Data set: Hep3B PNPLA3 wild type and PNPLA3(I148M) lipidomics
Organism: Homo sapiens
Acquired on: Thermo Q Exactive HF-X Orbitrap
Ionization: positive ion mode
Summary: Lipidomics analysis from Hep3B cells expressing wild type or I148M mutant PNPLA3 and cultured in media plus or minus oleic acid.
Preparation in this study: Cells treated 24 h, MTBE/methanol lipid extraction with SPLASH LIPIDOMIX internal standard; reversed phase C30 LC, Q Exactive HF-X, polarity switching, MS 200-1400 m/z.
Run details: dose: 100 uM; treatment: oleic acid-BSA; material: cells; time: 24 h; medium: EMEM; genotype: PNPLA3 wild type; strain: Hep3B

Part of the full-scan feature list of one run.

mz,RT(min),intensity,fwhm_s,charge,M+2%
717.6734,22.89,9.6e5,8,1,17
1059.0012,22.89,8.4e5,6,1,-
603.5342,22.89,6.3e5,8,1,-
1057.9900,22.89,5.4e5,7,-,-
995.8975,22.93,5.6e6,6,1,25
1046.9682,22.93,2.9e6,6,1,26
1011.8690,22.93,1.8e6,6,1,28
577.5187,22.93,7.7e5,6,1,-
1032.9846,22.93,7.2e5,7,1,31
1379.3283,22.96,1.0e6,5,1,54
934.9156,22.96,7.4e5,6,1,-
691.6611,22.98,6.8e5,8,-,-
969.8824,22.99,2.2e6,7,1,22
1021.9595,22.99,8.3e5,6,1,-
1030.9738,23.06,1.7e6,11,-,-
1031.9761,23.10,1.3e6,15,-,-
1071.0048,23.12,2.5e6,6,1,33
1004.9579,23.17,2.7e6,9,1,28
1331.2492,23.18,1.7e6,6,1,55
760.6896,23.20,7.6e5,33,-,-
1241.0205,23.20,6.2e5,6,1,48
948.9305,23.23,1.0e6,8,1,29
778.7451,23.23,5.9e5,6,-,-
978.9415,23.24,1.4e6,6,1,29
760.6762,23.28,7.5e5,23,-,-
1044.9891,23.32,4.0e6,12,1,31
343.1725,23.32,5.3e5,153,-,-
1492.3719,23.35,2.9e6,6,1,59
757.6837,23.35,1.1e6,6,1,-
773.6561,23.35,5.1e5,6,1,-
1104.0450,23.37,1.4e6,5,1,31
779.7389,23.37,1.4e6,7,1,14
808.7535,23.37,1.2e6,6,1,23
1470.3947,23.37,8.2e5,5,1,78
257.2262,23.37,6.0e5,5,-,-
986.8826,23.37,5.8e5,125,-,-
243.2109,23.37,5.4e5,5,-,-
1508.3495,23.37,5.3e5,5,1,50
1514.4354,23.38,8.8e5,6,1,51
1281.0514,23.40,1.9e6,6,1,42
338.3414,23.40,1.3e6,193,-,-
1018.9729,23.41,6.3e6,8,1,27
964.9096,23.41,7.8e5,113,-,-
992.9572,23.52,4.5e6,6,1,26
271.1514,23.57,1.6e6,182,1,-
369.3514,23.63,1.9e6,9,1,-
1099.0362,23.63,5.1e5,7,1,36
1399.3120,23.72,9.1e5,8,1,61
760.6760,23.78,6.9e5,11,-,-
1073.0206,23.83,6.6e5,9,1,38
1047.0046,23.90,5.1e5,15,-,-
438.2272,24.01,5.4e5,180,1,-
1543.4840,24.03,4.0e6,6,1,68
780.7587,24.03,3.0e6,6,1,21
1548.4356,24.03,5.0e5,6,1,69
760.6894,24.12,8.8e5,95,-,-
760.6764,24.21,6.1e5,12,-,-
369.3513,24.35,3.9e6,6,1,-
1491.4522,24.36,1.4e6,5,1,58
234.0971,24.62,1.3e6,188,-,-
369.3514,24.79,5.5e5,9,1,-
1028.9152,24.99,6.5e5,147,-,-
707.6052,25.01,1.2e6,189,-,-
217.1045,25.01,1.2e6,170,-,-
441.2974,25.01,6.3e5,118,1,-
294.9390,25.03,1.4e6,5,-,-
213.0870,25.03,1.3e6,4,-,-
362.9263,25.03,1.3e6,5,-,-
430.9139,25.03,1.2e6,5,-,-
498.9013,25.03,7.5e5,5,-,-
215.1252,25.03,6.0e5,101,-,-
226.9516,25.05,4.9e6,5,1,-
288.9221,25.05,1.3e6,7,-,-
242.9256,25.05,8.9e5,5,-,-
356.9093,25.05,6.5e5,7,-,-
265.1323,25.05,5.5e5,15,-,-
340.9318,25.05,5.2e5,5,-,-
249.1548,25.06,9.9e5,6,1,-
272.9444,25.06,9.3e5,6,1,14
220.9347,25.06,7.7e5,7,-,-
230.1239,25.08,1.7e6,7,1,14
211.0928,25.09,5.8e5,9,1,-
246.1013,25.16,3.0e6,11,1,-
205.0748,25.16,6.5e5,14,1,-
227.0703,25.17,4.2e6,16,1,1
285.2172,25.17,5.8e5,7,1,-
316.0016,25.19,7.1e5,13,1,-
208.0394,25.29,1.9e6,25,-,-
